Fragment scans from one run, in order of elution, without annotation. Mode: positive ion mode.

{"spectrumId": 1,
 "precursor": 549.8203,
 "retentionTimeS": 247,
 "peaks": [[233.0774, 12], [337.1037, 100], [338.1068, 25], [339.1101, 4]]}

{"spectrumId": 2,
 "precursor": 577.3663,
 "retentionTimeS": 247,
 "peaks": [[133.0866, 12], [177.1114, 10], [221.1371, 6], [233.0787, 7], [337.1046, 15], [365.1349, 100], [366.1402, 27], [367.1400, 5]]}

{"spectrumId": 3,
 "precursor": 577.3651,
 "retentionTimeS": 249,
 "peaks": [[133.0866, 8], [177.1133, 5], [261.1083, 6], [337.1039, 21], [338.1056, 5], [365.1346, 100], [366.1392, 22]]}

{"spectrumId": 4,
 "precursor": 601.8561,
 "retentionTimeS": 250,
 "peaks": [[89.0612, 33], [133.0848, 100], [144.0753, 18], [146.0936, 13], [175.0929, 10], [177.1117, 46], [221.1391, 26], [283.1723, 11], [309.1862, 10], [365.1324, 43]]}

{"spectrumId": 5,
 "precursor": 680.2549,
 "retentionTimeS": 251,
 "peaks": [[337.1033, 45], [338.1056, 8], [365.1339, 100], [366.1390, 27]]}

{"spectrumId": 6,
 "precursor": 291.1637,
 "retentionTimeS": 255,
 "peaks": [[173.0509, 9], [175.0810, 19], [191.0574, 8], [193.0917, 100], [194.0905, 22], [195.0884, 17], [209.0715, 15], [215.0218, 5], [231.1078, 12], [273.1516, 9]]}

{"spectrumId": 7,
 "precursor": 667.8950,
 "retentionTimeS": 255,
 "peaks": [[89.0583, 23], [133.0848, 100], [166.0868, 36], [175.0937, 20], [177.1101, 91], [210.1164, 25], [233.0767, 18], [325.2016, 21], [337.1016, 25], [351.2166, 20]]}

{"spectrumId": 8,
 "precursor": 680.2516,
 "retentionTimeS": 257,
 "peaks": [[337.1025, 51], [338.1081, 8], [365.1346, 100], [366.1375, 25], [367.1397, 6]]}

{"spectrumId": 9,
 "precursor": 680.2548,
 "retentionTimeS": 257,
 "peaks": [[337.1045, 48], [338.1060, 6], [365.1344, 100], [366.1377, 21]]}

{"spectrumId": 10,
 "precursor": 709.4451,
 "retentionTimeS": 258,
 "peaks": [[133.0848, 19], [177.1129, 5], [188.1036, 8], [221.1341, 6], [365.1345, 100], [365.1909, 6], [366.1379, 26], [367.2131, 5], [393.1897, 9], [399.0992, 10]]}

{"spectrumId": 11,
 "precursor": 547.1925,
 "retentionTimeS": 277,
 "peaks": [[233.0764, 14], [337.1030, 100], [338.1077, 19]]}

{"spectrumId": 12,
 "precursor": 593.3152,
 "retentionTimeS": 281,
 "peaks": [[184.0742, 11], [217.1275, 10], [279.1541, 8], [279.1825, 9], [299.1284, 8], [337.1022, 36], [365.0952, 8], [365.1335, 100], [366.1402, 25], [473.0455, 8]]}

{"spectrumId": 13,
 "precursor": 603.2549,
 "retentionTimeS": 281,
 "peaks": [[261.1094, 23], [262.1128, 4], [365.1348, 100], [366.1383, 19], [367.1437, 4]]}

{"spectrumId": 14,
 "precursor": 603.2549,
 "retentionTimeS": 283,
 "peaks": [[261.1092, 19], [365.1344, 100], [366.1358, 18], [367.1411, 4]]}

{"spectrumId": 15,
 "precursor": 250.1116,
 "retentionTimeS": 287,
 "peaks": [[105.0340, 90], [135.0487, 33], [163.0744, 23], [199.0447, 100], [200.0442, 24], [201.0381, 19], [221.0678, 22], [239.0749, 96], [240.0784, 36], [241.0755, 20]]}

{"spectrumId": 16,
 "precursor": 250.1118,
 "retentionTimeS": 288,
 "peaks": [[105.0332, 52], [133.0344, 13], [181.0358, 18], [199.0434, 100], [200.0442, 21], [201.0450, 17], [221.0645, 30], [239.0746, 81], [240.0729, 10], [241.0741, 10]]}

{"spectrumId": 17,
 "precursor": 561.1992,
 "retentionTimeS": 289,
 "peaks": [[215.0219, 46], [255.0540, 7], [261.1097, 14], [277.0721, 16], [295.0846, 38], [313.0955, 61], [323.0789, 100], [324.0860, 19], [341.0896, 47], [344.0685, 7]]}

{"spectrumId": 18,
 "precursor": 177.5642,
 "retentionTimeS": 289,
 "peaks": [[81.9620, 6], [91.0524, 10], [105.0329, 100], [106.0359, 15], [131.0021, 14], [133.0123, 13], [134.0177, 7], [134.9973, 7], [151.0265, 20], [167.0188, 11]]}

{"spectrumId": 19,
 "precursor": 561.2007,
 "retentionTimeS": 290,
 "peaks": [[178.9989, 14], [215.0214, 77], [261.1094, 42], [262.1125, 21], [295.0879, 37], [313.0959, 58], [323.0782, 100], [325.1982, 21], [341.0880, 67], [342.0875, 18]]}

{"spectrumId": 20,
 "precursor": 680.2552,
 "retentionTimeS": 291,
 "peaks": [[243.1004, 4], [261.1092, 5], [337.1042, 58], [338.1075, 18], [365.1358, 100], [366.1376, 20], [441.1498, 4]]}

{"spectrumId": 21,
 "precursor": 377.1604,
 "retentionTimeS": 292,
 "peaks": [[105.0337, 17], [160.9901, 11], [191.0575, 10], [197.0124, 19], [197.0824, 25], [215.0218, 52], [258.1002, 100], [277.0737, 16], [295.0829, 62], [313.0941, 32]]}

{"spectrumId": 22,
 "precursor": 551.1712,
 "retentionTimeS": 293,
 "peaks": [[197.0127, 31], [215.0212, 62], [261.1076, 18], [277.0746, 27], [295.0836, 88], [313.0486, 20], [313.0950, 100], [314.1014, 18], [331.0609, 67], [333.0592, 23]]}

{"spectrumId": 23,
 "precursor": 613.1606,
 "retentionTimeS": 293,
 "peaks": [[163.0751, 6], [261.1060, 10], [271.0146, 8], [295.0826, 13], [313.0973, 16], [375.0382, 31], [377.0446, 5], [377.1872, 6], [393.0499, 100], [394.0556, 7]]}

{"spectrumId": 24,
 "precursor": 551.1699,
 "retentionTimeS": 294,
 "peaks": [[160.9890, 14], [197.0109, 18], [215.0221, 87], [255.0538, 15], [277.0750, 20], [295.0844, 97], [313.0485, 27], [313.0952, 100], [331.0624, 67], [333.0551, 21]]}

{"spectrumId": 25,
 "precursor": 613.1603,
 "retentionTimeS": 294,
 "peaks": [[261.1069, 19], [271.0091, 9], [313.0935, 26], [373.0625, 17], [375.0403, 44], [375.1736, 14], [375.2139, 12], [377.1898, 8], [393.0509, 100], [394.0537, 20]]}

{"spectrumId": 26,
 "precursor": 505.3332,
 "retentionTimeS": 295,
 "peaks": [[215.0196, 5], [261.1085, 26], [262.1083, 8], [267.1549, 87], [268.1600, 8], [295.0881, 4], [465.1765, 4], [505.3323, 100]]}

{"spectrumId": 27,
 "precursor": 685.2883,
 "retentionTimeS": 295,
 "peaks": [[215.0252, 19], [295.0784, 19], [313.0955, 63], [353.2276, 100], [354.2286, 24], [369.1894, 15], [371.2246, 40], [445.2275, 31], [447.1699, 88], [465.1809, 72]]}

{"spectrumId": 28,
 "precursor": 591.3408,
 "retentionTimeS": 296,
 "peaks": [[261.1073, 100], [262.1117, 10], [271.1344, 6], [335.2138, 6], [351.2106, 10], [353.2267, 91], [354.2336, 21], [355.2183, 8], [371.2240, 17], [372.2352, 6]]}

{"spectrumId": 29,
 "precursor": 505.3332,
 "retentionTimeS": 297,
 "peaks": [[179.0049, 2], [215.0223, 3], [261.1100, 17], [262.1104, 4], [267.1557, 26], [268.1582, 7], [269.1607, 2], [465.1713, 2], [503.2926, 3], [505.3327, 100]]}

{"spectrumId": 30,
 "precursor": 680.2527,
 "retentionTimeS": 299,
 "peaks": [[337.1029, 51], [338.1069, 10], [353.2307, 8], [365.1335, 100], [366.1381, 18]]}

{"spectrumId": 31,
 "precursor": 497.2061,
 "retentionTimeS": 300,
 "peaks": [[259.0919, 54], [260.0946, 4], [261.1088, 100], [262.1108, 12], [437.1790, 6]]}

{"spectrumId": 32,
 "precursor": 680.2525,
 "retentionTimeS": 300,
 "peaks": [[337.1040, 52], [338.1083, 9], [365.1346, 100], [366.1402, 17]]}

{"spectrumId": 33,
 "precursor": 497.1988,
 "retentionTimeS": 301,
 "peaks": [[259.0942, 13], [261.1082, 100], [262.1159, 11], [377.1525, 10], [437.1806, 14], [438.1805, 5], [497.1932, 9]]}

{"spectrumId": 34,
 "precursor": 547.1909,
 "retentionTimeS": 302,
 "peaks": [[233.0766, 11], [337.1031, 100], [338.1040, 17]]}

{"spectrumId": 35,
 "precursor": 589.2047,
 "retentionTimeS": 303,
 "peaks": [[233.0763, 5], [239.1927, 4], [261.1158, 4], [275.0870, 31], [276.0894, 4], [337.1036, 100], [338.1100, 14]]}

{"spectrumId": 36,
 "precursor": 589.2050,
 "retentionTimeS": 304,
 "peaks": [[203.0317, 7], [207.0960, 8], [261.1066, 16], [275.0870, 28], [337.1057, 100], [338.1058, 10], [349.1659, 7], [365.1387, 11], [407.2540, 7], [438.2516, 8]]}

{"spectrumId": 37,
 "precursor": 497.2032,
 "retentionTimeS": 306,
 "peaks": [[259.0927, 100], [260.0956, 10], [261.1093, 57], [317.1327, 5], [377.1542, 6], [437.1803, 7]]}

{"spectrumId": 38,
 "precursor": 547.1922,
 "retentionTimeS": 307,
 "peaks": [[233.0750, 14], [337.1039, 100], [338.1071, 22]]}

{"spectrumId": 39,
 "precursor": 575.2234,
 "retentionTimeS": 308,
 "peaks": [[259.0917, 6], [261.1088, 38], [262.1116, 7], [337.1024, 100], [338.1053, 19], [365.1321, 21], [366.1404, 5]]}

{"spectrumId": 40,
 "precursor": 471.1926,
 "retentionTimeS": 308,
 "peaks": [[97.1034, 4], [227.0554, 8], [233.0770, 18], [245.0681, 20], [259.0919, 12], [261.1075, 100], [262.1134, 6], [263.0805, 10], [283.0821, 5], [301.0940, 16]]}

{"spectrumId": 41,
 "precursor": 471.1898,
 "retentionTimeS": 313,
 "peaks": [[227.0567, 9], [233.0773, 37], [245.0671, 21], [259.1216, 6], [261.1087, 100], [262.1127, 10], [263.0774, 27], [281.0949, 10], [301.0938, 18], [319.1108, 12]]}

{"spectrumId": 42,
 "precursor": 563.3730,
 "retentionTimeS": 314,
 "peaks": [[131.0850, 2], [225.0932, 2], [227.1118, 2], [233.0778, 2], [267.1599, 2], [337.1042, 7], [338.1107, 2], [351.2160, 2], [561.3419, 6], [563.3748, 100]]}

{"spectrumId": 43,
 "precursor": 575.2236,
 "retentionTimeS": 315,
 "peaks": [[261.1100, 41], [337.1028, 100], [338.1063, 20], [365.1329, 33], [366.1379, 7]]}

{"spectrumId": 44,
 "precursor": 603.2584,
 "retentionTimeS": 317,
 "peaks": [[140.0153, 6], [261.1112, 41], [262.1106, 11], [289.1428, 8], [337.1012, 26], [338.1027, 5], [365.1353, 100], [366.1389, 19], [367.1297, 4], [580.3021, 4]]}

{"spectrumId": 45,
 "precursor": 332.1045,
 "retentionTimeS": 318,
 "peaks": [[105.0340, 84], [106.0361, 6], [149.0598, 100], [150.0635, 11]]}

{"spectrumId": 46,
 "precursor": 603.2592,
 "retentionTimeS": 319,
 "peaks": [[261.1104, 32], [262.1141, 8], [337.0990, 9], [365.1344, 100], [366.1384, 17], [367.1346, 6]]}

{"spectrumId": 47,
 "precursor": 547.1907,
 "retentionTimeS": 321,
 "peaks": [[233.0761, 11], [337.1033, 100], [338.1043, 16]]}

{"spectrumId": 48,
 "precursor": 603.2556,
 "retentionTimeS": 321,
 "peaks": [[135.0771, 4], [184.0734, 6], [261.1089, 37], [337.0978, 10], [365.1349, 100], [366.1383, 23], [367.1338, 8], [483.2908, 4]]}

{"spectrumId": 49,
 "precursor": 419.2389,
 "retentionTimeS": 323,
 "peaks": [[134.1539, 4], [149.0605, 4], [184.0730, 5], [203.0915, 4], [204.0573, 5], [293.1507, 5], [311.6794, 4], [377.1369, 4], [417.2611, 6], [419.2370, 100]]}

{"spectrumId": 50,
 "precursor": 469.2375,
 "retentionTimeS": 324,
 "peaks": [[175.1101, 22], [205.1190, 10], [233.0778, 29], [234.0826, 10], [261.1099, 100], [262.1103, 12], [277.0637, 10], [347.1177, 15], [435.2673, 11], [469.2433, 9]]}

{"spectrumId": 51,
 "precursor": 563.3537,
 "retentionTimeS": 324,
 "peaks": [[149.0578, 14], [151.0731, 18], [246.9428, 12], [249.1530, 19], [261.1083, 19], [261.1436, 14], [337.1000, 46], [338.1073, 16], [561.3552, 87], [563.3549, 100]]}

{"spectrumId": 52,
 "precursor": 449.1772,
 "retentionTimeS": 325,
 "peaks": [[105.0328, 34], [149.0233, 16], [149.0590, 100], [150.0647, 6], [215.0312, 6], [229.0651, 12], [327.1409, 17], [328.1523, 7], [447.2760, 10], [449.1740, 52]]}

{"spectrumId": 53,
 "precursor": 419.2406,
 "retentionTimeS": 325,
 "peaks": [[81.0712, 7], [105.0326, 13], [131.0490, 9], [149.0237, 27], [149.0594, 26], [149.0961, 11], [181.0690, 8], [231.0504, 7], [417.2440, 7], [419.2373, 100]]}

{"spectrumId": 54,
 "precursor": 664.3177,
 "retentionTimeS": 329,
 "peaks": [[129.0706, 14], [169.0993, 17], [227.1414, 50], [287.1638, 22], [337.1022, 73], [338.1076, 17], [353.0984, 100], [354.1008, 16], [365.1361, 20], [609.2426, 17]]}

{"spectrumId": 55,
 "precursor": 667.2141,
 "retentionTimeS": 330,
 "peaks": [[337.1032, 55], [338.1060, 8], [353.0978, 100], [354.1010, 18], [549.2303, 5], [609.2510, 12]]}

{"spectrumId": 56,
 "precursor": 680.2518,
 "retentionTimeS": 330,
 "peaks": [[337.1042, 24], [338.1058, 6], [353.0975, 100], [354.1009, 10], [365.1337, 49], [366.1399, 14]]}

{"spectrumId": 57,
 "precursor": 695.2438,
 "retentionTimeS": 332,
 "peaks": [[337.1069, 5], [353.0978, 100], [354.1013, 12], [365.1340, 93], [366.1365, 25]]}

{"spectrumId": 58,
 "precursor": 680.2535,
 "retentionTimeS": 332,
 "peaks": [[337.1037, 37], [338.1055, 6], [353.0980, 100], [354.0999, 11], [365.1340, 62], [366.1364, 15]]}

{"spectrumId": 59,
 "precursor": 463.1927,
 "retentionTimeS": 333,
 "peaks": [[151.1075, 11], [196.0659, 7], [209.1367, 9], [227.1277, 9], [233.0735, 12], [249.1440, 7], [337.2049, 6], [347.1108, 11], [461.2469, 6], [463.1937, 100]]}

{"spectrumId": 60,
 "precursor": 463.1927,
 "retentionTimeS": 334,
 "peaks": [[105.0378, 5], [133.0657, 4], [145.0983, 5], [233.0771, 7], [271.1112, 5], [290.2101, 4], [335.1812, 4], [347.1093, 19], [348.0869, 5], [463.1915, 100]]}

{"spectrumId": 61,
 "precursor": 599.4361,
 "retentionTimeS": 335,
 "peaks": [[143.1099, 9], [192.1183, 9], [261.1050, 8], [267.1516, 8], [337.1045, 14], [338.1107, 17], [365.1358, 100], [366.1363, 15], [389.0616, 8], [462.1890, 8]]}

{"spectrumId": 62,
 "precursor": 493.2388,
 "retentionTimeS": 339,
 "peaks": [[131.0837, 14], [149.0593, 14], [179.0049, 12], [187.0914, 11], [206.0945, 10], [215.0200, 11], [249.1147, 11], [337.0924, 12], [491.3004, 18], [493.2419, 100]]}

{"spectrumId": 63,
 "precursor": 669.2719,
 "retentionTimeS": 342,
 "peaks": [[337.1046, 67], [338.1082, 20], [353.0956, 35], [369.1704, 13], [489.1989, 13], [549.2241, 28], [550.2278, 14], [609.2474, 58], [610.2594, 15], [669.2706, 100]]}

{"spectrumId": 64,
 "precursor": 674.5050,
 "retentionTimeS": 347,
 "peaks": [[125.0946, 10], [133.0854, 16], [149.0583, 22], [150.0647, 10], [163.0733, 73], [177.1114, 13], [195.1165, 15], [337.1017, 32], [365.1342, 100], [366.1334, 10]]}

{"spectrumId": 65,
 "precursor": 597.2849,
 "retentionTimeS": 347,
 "peaks": [[211.0916, 12], [283.1845, 12], [337.1020, 29], [349.2019, 18], [409.1804, 40], [423.1999, 27], [427.1819, 21], [437.2137, 35], [595.3265, 20], [597.2825, 100]]}

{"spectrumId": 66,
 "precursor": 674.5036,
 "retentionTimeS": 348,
 "peaks": [[117.0911, 19], [149.0600, 35], [150.0613, 11], [163.0736, 60], [227.1249, 11], [228.1281, 12], [337.1076, 36], [359.1415, 12], [365.1339, 100], [366.1428, 13]]}

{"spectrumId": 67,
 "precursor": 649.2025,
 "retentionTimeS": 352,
 "peaks": [[335.0887, 11], [337.1029, 100], [338.1080, 12]]}

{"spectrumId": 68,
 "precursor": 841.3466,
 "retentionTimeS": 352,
 "peaks": [[81.0717, 3], [280.1774, 3], [337.1078, 6], [399.2179, 3], [721.3080, 4], [781.3171, 20], [781.3911, 6], [782.3264, 6], [783.3171, 5], [841.3422, 100]]}

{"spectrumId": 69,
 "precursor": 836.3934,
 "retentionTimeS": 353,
 "peaks": [[221.1332, 64], [237.1679, 39], [279.1731, 57], [339.1949, 100], [340.1957, 30], [399.2155, 76], [459.2328, 34], [519.2572, 27], [639.3078, 24], [781.3217, 39]]}

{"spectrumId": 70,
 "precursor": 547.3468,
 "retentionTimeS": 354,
 "peaks": [[125.0956, 8], [171.0990, 4], [189.1082, 8], [227.1269, 6], [233.0758, 16], [337.1025, 100], [338.1046, 23], [369.2218, 8], [387.2387, 8]]}

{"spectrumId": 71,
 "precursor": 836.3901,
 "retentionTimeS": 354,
 "peaks": [[131.0867, 22], [195.1007, 23], [221.1257, 24], [225.1240, 25], [261.1660, 23], [279.1715, 100], [339.1932, 85], [340.1927, 50], [399.2151, 93], [781.3271, 42]]}

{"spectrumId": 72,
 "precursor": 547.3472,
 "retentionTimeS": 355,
 "peaks": [[189.1091, 5], [233.0778, 11], [245.1378, 4], [307.0913, 11], [337.1024, 100], [338.1070, 22], [387.2375, 6], [545.3289, 5]]}

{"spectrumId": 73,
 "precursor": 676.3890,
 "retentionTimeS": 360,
 "peaks": [[149.0596, 4], [163.0744, 13], [337.1025, 69], [338.1102, 6], [365.1346, 100], [366.1414, 12]]}

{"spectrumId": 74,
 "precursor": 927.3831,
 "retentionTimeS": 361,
 "peaks": [[337.1065, 13], [486.2704, 5], [613.2941, 6], [807.3627, 7], [867.3518, 14], [868.3690, 9], [869.3575, 5], [922.0260, 7], [923.0148, 6], [927.3828, 100]]}

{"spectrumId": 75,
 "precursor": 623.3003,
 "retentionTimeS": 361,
 "peaks": [[105.0325, 14], [143.0837, 11], [307.0977, 28], [307.2266, 17], [337.1040, 36], [365.1381, 11], [435.1984, 13], [437.2040, 41], [621.3790, 12], [623.2998, 100]]}

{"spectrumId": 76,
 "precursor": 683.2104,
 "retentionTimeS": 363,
 "peaks": [[217.0473, 32], [337.1035, 100], [338.1090, 25], [365.1014, 5], [365.1345, 26], [366.1388, 18], [367.1401, 4], [369.0947, 17]]}

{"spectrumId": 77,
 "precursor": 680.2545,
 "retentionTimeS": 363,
 "peaks": [[149.0596, 9], [217.0463, 12], [337.1034, 100], [338.1074, 18], [365.1014, 21], [365.1342, 82], [366.1370, 23], [369.0948, 12]]}

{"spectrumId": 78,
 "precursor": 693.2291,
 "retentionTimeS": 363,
 "peaks": [[149.0598, 6], [337.1023, 100], [338.1063, 23], [365.1367, 14], [379.1112, 19], [380.1179, 7]]}

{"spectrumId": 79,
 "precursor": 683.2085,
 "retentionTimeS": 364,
 "peaks": [[217.0477, 26], [337.1035, 100], [338.1066, 31], [339.1066, 5], [365.1000, 6], [365.1342, 24], [366.0985, 6], [366.1379, 28], [367.1434, 5], [369.0942, 20]]}

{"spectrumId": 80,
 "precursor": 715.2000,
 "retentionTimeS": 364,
 "peaks": [[117.0901, 15], [149.0576, 11], [217.0460, 100], [218.0498, 21], [365.0877, 9], [365.1323, 28], [366.1380, 27], [369.0933, 94], [370.0958, 16], [403.2460, 9]]}

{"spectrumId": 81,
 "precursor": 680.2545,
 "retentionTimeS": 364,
 "peaks": [[217.0462, 8], [337.1043, 71], [338.1065, 12], [365.1337, 100], [366.1010, 5], [366.1390, 19], [367.1404, 4], [369.0973, 6]]}

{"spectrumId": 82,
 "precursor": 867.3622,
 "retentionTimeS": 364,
 "peaks": [[437.1923, 16], [453.1104, 12], [453.1931, 10], [454.2027, 13], [687.2964, 11], [721.3901, 9], [807.3558, 14], [808.3416, 16], [816.5748, 8], [867.3584, 100]]}

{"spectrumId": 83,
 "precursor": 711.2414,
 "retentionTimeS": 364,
 "peaks": [[201.1253, 5], [217.0480, 19], [365.1346, 100], [366.1358, 42], [367.1364, 6], [369.1010, 12], [395.1452, 6], [395.1719, 12], [437.1923, 5], [653.2874, 5]]}

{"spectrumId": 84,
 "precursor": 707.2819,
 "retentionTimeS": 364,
 "peaks": [[149.0619, 4], [163.0762, 5], [337.1066, 5], [365.0971, 20], [365.1342, 100], [366.0991, 7], [366.1373, 16], [367.1394, 5], [395.1660, 9], [437.1924, 8]]}

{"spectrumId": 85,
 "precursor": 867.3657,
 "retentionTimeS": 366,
 "peaks": [[134.0894, 9], [227.1451, 7], [453.1816, 26], [454.2023, 9], [468.2968, 8], [486.2030, 8], [801.7650, 9], [807.3363, 22], [808.3502, 9], [867.3627, 100]]}

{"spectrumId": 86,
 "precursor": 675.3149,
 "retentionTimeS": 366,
 "peaks": [[105.0320, 4], [149.0582, 7], [163.0739, 20], [227.1259, 4], [337.1040, 39], [365.1350, 100], [437.1939, 83], [438.1940, 17]]}

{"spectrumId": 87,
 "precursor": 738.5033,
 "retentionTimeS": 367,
 "peaks": [[217.0464, 5], [337.2336, 8], [365.1303, 8], [379.1129, 6], [381.1277, 9], [394.2306, 7], [395.1035, 12], [469.2298, 5], [641.2753, 8], [738.5013, 100]]}

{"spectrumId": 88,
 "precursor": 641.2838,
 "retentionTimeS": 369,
 "peaks": [[227.1275, 100], [263.0765, 28], [325.1935, 38], [337.1064, 34], [397.1476, 16], [453.1806, 77], [454.1823, 30], [471.1839, 32], [639.3286, 17], [641.2806, 100]]}

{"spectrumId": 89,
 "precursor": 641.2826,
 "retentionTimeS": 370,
 "peaks": [[227.1264, 38], [325.1951, 27], [415.1574, 15], [453.1761, 78], [454.1786, 24], [467.1913, 16], [471.1967, 43], [581.2423, 17], [582.2636, 14], [641.2786, 100]]}

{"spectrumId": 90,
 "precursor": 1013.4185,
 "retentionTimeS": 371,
 "peaks": [[211.1313, 3], [248.1518, 3], [331.2030, 3], [451.2307, 3], [452.2467, 3], [512.2677, 5], [719.4987, 3], [953.3828, 6], [954.3892, 4], [1013.4180, 100]]}

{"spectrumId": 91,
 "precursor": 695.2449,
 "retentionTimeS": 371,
 "peaks": [[337.1012, 23], [381.1287, 100], [382.1342, 18]]}

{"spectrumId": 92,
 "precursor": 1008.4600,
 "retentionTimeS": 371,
 "peaks": [[391.2296, 40], [451.2487, 88], [511.2689, 100], [512.2779, 37], [571.2875, 53], [632.3062, 27], [811.3753, 25], [871.3949, 65], [872.4034, 25], [1008.4600, 29]]}

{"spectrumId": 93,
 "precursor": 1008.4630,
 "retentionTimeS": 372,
 "peaks": [[391.2246, 49], [451.2477, 63], [511.2677, 100], [512.2682, 33], [571.2905, 83], [572.2913, 33], [631.3046, 34], [811.3724, 30], [871.4182, 19], [1008.4628, 19]]}

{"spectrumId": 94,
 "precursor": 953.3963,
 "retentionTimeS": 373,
 "peaks": [[332.2047, 16], [335.2156, 10], [341.7047, 8], [381.1287, 12], [639.3297, 8], [683.2918, 9], [893.3786, 15], [894.3723, 10], [951.4099, 8], [953.3998, 100]]}

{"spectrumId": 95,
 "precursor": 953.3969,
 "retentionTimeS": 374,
 "peaks": [[89.0373, 7], [261.1049, 6], [311.1233, 10], [329.1669, 6], [381.1269, 10], [392.2288, 12], [511.2643, 6], [641.2705, 6], [835.3631, 8], [953.3990, 100]]}

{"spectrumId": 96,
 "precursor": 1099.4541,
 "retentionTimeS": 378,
 "peaks": [[193.1057, 4], [233.0729, 4], [337.1041, 9], [538.2822, 5], [599.3149, 5], [717.3361, 6], [783.3416, 5], [992.4834, 4], [1095.4987, 6], [1099.4523, 100]]}

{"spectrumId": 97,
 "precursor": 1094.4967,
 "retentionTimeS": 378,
 "peaks": [[417.2426, 71], [477.2597, 60], [478.2707, 55], [537.2774, 85], [597.3088, 100], [598.3121, 56], [657.3239, 63], [717.3604, 72], [777.3782, 43], [1094.5050, 76]]}

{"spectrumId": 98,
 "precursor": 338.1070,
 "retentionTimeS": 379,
 "peaks": [[99.0099, 21], [105.0381, 35], [135.1188, 24], [149.0612, 69], [171.0289, 21], [178.1677, 20], [179.0005, 28], [180.9931, 21], [275.0396, 20], [338.1113, 100]]}

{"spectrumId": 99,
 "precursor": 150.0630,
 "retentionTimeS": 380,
 "peaks": [[77.0400, 37], [78.0423, 8], [105.0334, 100], [106.0359, 11]]}

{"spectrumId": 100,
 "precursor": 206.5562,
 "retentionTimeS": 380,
 "peaks": [[105.0327, 100], [106.0363, 14], [147.9840, 15], [160.9913, 38], [161.9947, 8], [165.9905, 10], [179.0035, 13], [184.0006, 14], [197.0105, 64], [202.0114, 20]]}

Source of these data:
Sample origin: Homo sapiens
Acquired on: maXis
Study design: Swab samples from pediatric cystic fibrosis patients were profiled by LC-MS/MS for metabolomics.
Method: maXis LC-MS/MS
Clinical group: pediatric cystic fibrosis
Study: Pediatric CF samples
Tags: Cystic fibrosis, pediatric
